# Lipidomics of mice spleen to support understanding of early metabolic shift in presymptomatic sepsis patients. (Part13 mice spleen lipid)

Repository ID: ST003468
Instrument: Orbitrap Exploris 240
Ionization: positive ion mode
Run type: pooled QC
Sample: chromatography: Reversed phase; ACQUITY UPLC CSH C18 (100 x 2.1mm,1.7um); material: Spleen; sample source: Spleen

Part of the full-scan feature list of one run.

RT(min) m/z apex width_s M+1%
6.55 744.260 5.4e6 7 -
6.55 723.143 5.2e6 6 64
6.55 745.261 4.2e6 7 67
6.56 702.214 4.6e7 7 65
6.56 595.137 8.8e6 7 54
6.56 707.169 6.1e6 5 62
6.56 667.177 4.3e6 7 63
6.56 685.187 2.2e6 7 -
6.59 764.521 6.6e6 8 48
6.61 832.585 7.3e6 11 56
6.61 759.588 6.9e6 5 47
6.61 816.590 3.7e6 7 56
6.61 570.547 3.0e6 5 36
6.61 742.562 2.0e6 5 39
6.62 756.554 1.2e7 7 49
6.62 882.601 4.8e6 6 53
6.62 794.569 3.0e6 8 46
6.64 744.554 1.3e7 7 45
6.64 790.537 3.8e6 7 49
6.65 369.352 3.6e6 11 -
6.65 730.537 2.1e6 8 47
6.67 371.264 3.1e6 4 36
6.68 766.574 6.3e6 6 42
6.68 762.507 2.8e6 6 44
6.69 722.548 2.6e6 4 73
6.70 202.078 3.5e6 10 17
6.71 703.575 2.9e8 6 43
6.74 725.557 9.3e6 5 47
6.74 928.591 2.1e6 5 52
6.76 829.554 1.9e6 8 -
6.80 806.569 8.0e7 9 52
6.80 828.551 3.8e6 8 -
6.88 706.538 2.7e7 8 43
6.99 738.647 6.0e6 9 47
7.02 832.585 1.3e7 9 52
7.05 836.544 1.2e7 8 54
7.08 792.590 6.3e6 9 54
7.10 858.601 4.4e6 9 56
7.18 744.260 3.8e7 7 69
7.23 536.165 9.3e6 7 50
7.23 754.536 2.8e6 18 47
7.24 909.546 2.3e6 8 65
7.28 904.591 3.5e7 7 53
7.28 887.564 6.9e6 7 59
7.28 627.535 4.2e6 7 40
7.30 794.059 1.9e6 5 50
7.31 202.078 7.7e6 8 13
7.32 782.569 7.9e8 7 49
7.32 732.554 7.7e7 18 44
7.32 764.523 3.5e7 7 51
7.32 804.551 2.8e7 8 50
7.32 858.600 4.4e6 8 61
7.33 820.525 8.4e6 7 42
7.37 768.591 2.3e6 9 46
7.39 748.527 4.6e6 7 49
7.48 880.262 3.1e6 8 77
7.50 705.591 8.2e6 8 43
7.51 760.201 1.3e7 7 68
7.51 908.293 2.0e6 7 87
7.53 852.230 9.2e6 6 75
7.53 830.567 6.4e6 8 52
7.53 882.261 2.2e6 8 -
7.53 846.540 1.9e6 8 -
7.56 808.585 1.6e8 8 50
7.56 812.544 2.4e7 8 49
7.56 790.538 1.6e7 8 50
7.56 700.573 5.0e6 6 44
7.56 722.554 3.0e6 7 46
7.59 202.078 6.1e6 10 14
7.60 790.576 5.4e6 8 54
7.61 758.569 6.4e8 8 48
7.63 780.551 2.5e7 8 45
7.63 796.525 6.9e6 8 52
7.64 776.232 1.0e7 8 76
7.64 741.195 6.9e6 7 66
7.64 838.559 5.4e6 7 52
7.64 758.660 4.1e6 8 49
7.65 758.641 4.0e6 8 51
7.69 804.263 3.3e6 7 77
7.82 700.234 1.5e7 7 64
7.84 788.544 5.9e6 9 47
7.86 784.585 1.2e8 9 50
7.86 740.522 3.0e7 8 45
7.86 834.601 1.9e7 8 55
7.86 806.567 6.6e6 7 50
7.93 720.554 1.4e7 9 43
7.99 792.591 7.6e6 11 -
8.03 952.301 1.5e7 9 81
8.03 793.594 4.1e6 11 30
8.04 980.333 9.1e6 8 86
8.05 924.270 2.4e8 8 86
8.05 966.317 4.2e6 9 90
8.05 202.078 4.1e6 10 11
8.05 945.199 2.3e6 8 87
8.06 850.251 3.8e6 9 71
8.11 766.538 1.8e7 10 47
8.16 753.613 6.4e7 9 44
8.17 852.230 7.6e6 9 81
8.17 880.262 4.8e6 8 80
8.17 775.595 2.5e6 10 48
